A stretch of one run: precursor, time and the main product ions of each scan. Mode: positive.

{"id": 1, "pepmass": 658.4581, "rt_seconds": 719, "mz_array": [175.139, 388.253, 409.272, 409.779, 410.269, 446.287, 453.297, 453.809, 483.318, 497.323, 511.340, 554.375, 569.382, 613.417, 655.944, 656.195, 656.446, 656.700], "intensity_array": [0.25, 0.23, 0.25, 0.21, 0.20, 0.22, 0.26, 0.17, 0.18, 0.19, 0.23, 0.27, 0.19, 0.21, 0.63, 1.00, 0.86, 0.43]}

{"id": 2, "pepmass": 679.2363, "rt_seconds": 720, "mz_array": [117.098, 157.129, 393.215, 409.271, 438.293, 447.293, 467.311, 496.337, 525.855, 547.367, 554.382, 563.385, 612.416, 621.420, 659.449, 659.698, 659.949, 677.413], "intensity_array": [0.25, 0.20, 0.19, 0.25, 0.33, 0.19, 0.27, 0.22, 0.22, 0.24, 0.20, 0.28, 0.30, 0.20, 0.20, 0.31, 0.24, 1.00]}

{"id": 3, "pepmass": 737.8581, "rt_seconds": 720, "mz_array": [117.098, 157.130, 175.139, 186.131, 380.252, 389.255, 409.271, 438.294, 438.797, 447.296, 467.314, 496.335, 505.341, 525.357, 554.377, 563.381, 621.422, 679.463], "intensity_array": [0.77, 0.38, 0.73, 0.39, 0.56, 0.65, 0.94, 1.00, 0.38, 0.79, 0.82, 0.73, 0.68, 0.54, 0.47, 0.66, 0.64, 0.68]}

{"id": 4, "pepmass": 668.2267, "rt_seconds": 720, "mz_array": [87.051, 117.099, 226.957, 409.271, 424.283, 438.291, 446.291, 447.295, 467.314, 496.334, 497.326, 519.347, 554.376, 598.409, 665.959, 666.210, 666.462, 666.709], "intensity_array": [0.16, 0.19, 0.41, 0.16, 0.17, 0.21, 0.18, 0.21, 0.29, 0.26, 0.20, 0.18, 0.25, 0.17, 0.63, 1.00, 0.95, 0.50]}

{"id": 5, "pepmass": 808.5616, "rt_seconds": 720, "mz_array": [99.088, 117.098, 175.139, 388.251, 389.255, 417.269, 438.294, 446.292, 475.312, 496.333, 504.333, 525.355, 563.378, 737.510, 759.528, 759.860, 760.192, 808.560], "intensity_array": [0.04, 0.05, 0.04, 0.03, 0.03, 0.04, 0.04, 0.04, 0.05, 0.04, 0.04, 0.04, 0.04, 0.04, 0.05, 0.06, 0.04, 1.00]}

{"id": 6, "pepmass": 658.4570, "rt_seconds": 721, "mz_array": [117.097, 175.137, 402.263, 417.266, 438.289, 447.297, 475.305, 482.316, 489.324, 496.328, 497.325, 511.337, 533.349, 547.375, 655.941, 656.192, 656.445, 656.694], "intensity_array": [0.31, 0.24, 0.32, 0.26, 0.30, 0.27, 0.27, 0.36, 0.34, 0.36, 0.32, 0.24, 0.27, 0.24, 0.54, 1.00, 0.75, 0.57]}

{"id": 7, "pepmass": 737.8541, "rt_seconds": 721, "mz_array": [117.098, 157.128, 175.139, 186.130, 233.179, 380.250, 389.255, 409.271, 438.293, 447.296, 467.312, 496.335, 505.337, 525.354, 554.374, 563.379, 621.422, 679.463], "intensity_array": [0.81, 0.34, 0.71, 0.34, 0.53, 0.60, 0.72, 0.97, 1.00, 0.99, 0.87, 0.84, 0.85, 0.85, 0.54, 0.78, 0.78, 0.75]}

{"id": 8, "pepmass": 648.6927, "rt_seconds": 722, "mz_array": [402.264, 409.271, 424.275, 438.291, 438.796, 447.298, 453.297, 460.301, 518.349, 554.377, 644.945, 645.185, 645.439, 645.688, 645.934, 646.430, 646.936, 648.693], "intensity_array": [0.05, 0.05, 0.05, 0.10, 0.06, 0.06, 0.07, 0.05, 0.06, 0.06, 0.07, 0.24, 0.21, 0.27, 0.08, 0.11, 0.09, 1.00]}

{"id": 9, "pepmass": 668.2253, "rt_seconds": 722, "mz_array": [117.098, 158.971, 226.957, 409.262, 417.264, 431.284, 447.287, 467.311, 496.331, 511.343, 525.355, 547.369, 554.375, 583.399, 665.959, 666.209, 666.458, 666.709], "intensity_array": [0.20, 0.18, 0.31, 0.18, 0.18, 0.18, 0.23, 0.20, 0.30, 0.18, 0.27, 0.17, 0.17, 0.24, 0.77, 1.00, 0.74, 0.50]}

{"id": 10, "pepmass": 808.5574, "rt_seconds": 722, "mz_array": [117.097, 157.128, 380.252, 405.251, 409.272, 417.269, 438.292, 446.289, 447.296, 467.313, 475.308, 504.333, 540.362, 563.375, 621.429, 759.524, 759.866, 808.558], "intensity_array": [0.06, 0.05, 0.03, 0.04, 0.03, 0.03, 0.04, 0.03, 0.05, 0.03, 0.04, 0.04, 0.03, 0.03, 0.03, 0.04, 0.03, 1.00]}

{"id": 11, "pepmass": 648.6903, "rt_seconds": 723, "mz_array": [186.130, 409.273, 417.272, 438.294, 467.313, 496.331, 504.329, 511.339, 554.875, 569.389, 645.187, 645.438, 645.690, 645.938, 646.189, 646.430, 646.935, 648.690], "intensity_array": [0.05, 0.04, 0.04, 0.05, 0.08, 0.07, 0.05, 0.04, 0.05, 0.07, 0.20, 0.18, 0.11, 0.05, 0.06, 0.14, 0.07, 1.00]}

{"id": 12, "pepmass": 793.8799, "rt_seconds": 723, "mz_array": [117.098, 175.139, 409.274, 424.275, 438.291, 453.301, 467.312, 482.319, 496.334, 511.339, 540.355, 554.375, 737.503, 744.842, 745.183, 745.516, 745.855, 793.883], "intensity_array": [0.07, 0.04, 0.04, 0.04, 0.05, 0.05, 0.05, 0.06, 0.05, 0.05, 0.05, 0.04, 0.04, 0.11, 0.17, 0.12, 0.04, 1.00]}

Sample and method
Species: Mus musculus
Mass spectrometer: impact
Latitude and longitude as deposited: 32.84 N, 117.26 W
Treatment: uninfected control
Infection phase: post
Material: feces
Health: healthy
Time: day 21 post-infection
Method: LC-MS C18 positive ESI, maXis Impact
Extract: 50% methanol
